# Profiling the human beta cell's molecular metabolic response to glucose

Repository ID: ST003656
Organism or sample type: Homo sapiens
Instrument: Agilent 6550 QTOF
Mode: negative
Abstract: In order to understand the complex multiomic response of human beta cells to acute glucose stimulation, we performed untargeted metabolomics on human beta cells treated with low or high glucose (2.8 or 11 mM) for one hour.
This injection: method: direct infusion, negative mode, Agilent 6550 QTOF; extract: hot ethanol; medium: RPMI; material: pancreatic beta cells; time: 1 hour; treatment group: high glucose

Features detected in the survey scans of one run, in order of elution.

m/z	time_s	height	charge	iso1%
178.067	29	7.5e3	-	-
245.024	29	2.2e3	-	-
399.187	29	1.6e3	-	-
146.969	29	5.6e3	-	-
357.139	29	4.1e3	-	-
176.949	29	3.9e3	-	-
193.003	29	3.7e3	-	-
158.126	29	3.7e3	-	-
98.024	29	3.3e3	-	-
227.054	29	2.6e3	-	-
213.076	29	2.3e3	-	-
308.260	29	2.2e3	-	-
267.232	29	2.0e3	-	-
154.931	29	2.0e3	-	-
218.994	29	1.9e3	-	-
328.982	29	1.5e3	-	-
117.045	30	8.1e3	-	-
76.970	30	7.9e3	-	-
185.076	30	7.5e3	-	-
172.830	30	6.5e3	-	-
117.973	30	3.6e3	-	-
176.931	30	3.1e3	-	-
339.325	30	3.0e3	-	-
263.021	30	2.1e3	-	-
94.037	30	1.8e3	-	-
197.081	30	1.6e3	-	-
157.086	31	7.1e3	-	-
244.985	31	6.3e3	-	-
716.975	31	5.8e3	-	-
143.071	31	5.2e3	-	-
142.940	31	4.8e3	-	-
138.964	31	4.7e3	-	-
109.029	31	3.6e3	-	-
295.227	31	3.2e3	-	-
178.945	31	2.7e3	-	-
151.000	31	2.5e3	-	-
198.897	31	2.3e3	-	-
193.085	31	1.9e3	-	-
297.279	31	1.8e3	-	-
1039.925	31	1.3e3	-	-
233.009	31	3.7e3	-	-
172.002	31	2.9e3	-	-
806.985	31	2.7e3	-	-
738.945	31	2.6e3	-	-
165.980	31	1.8e3	-	-
524.066	42	8.1e3	-	-
137.035	42	7.9e3	-	-
658.182	43	8.0e3	-	-
361.061	43	7.8e3	-	-
805.589	44	5.5e3	-	-
514.266	44	7.6e3	-	-
133.923	44	7.1e3	-	-
680.466	44	7.0e3	-	-
101.924	45	7.7e3	-	-
240.058	49	1.9e3	-	-
168.988	49	3.7e3	-	-
115.003	50	2.0e3	-	-
140.946	51	2.0e3	-	-
158.926	52	2.7e3	-	-
305.975	52	1.9e3	-	-
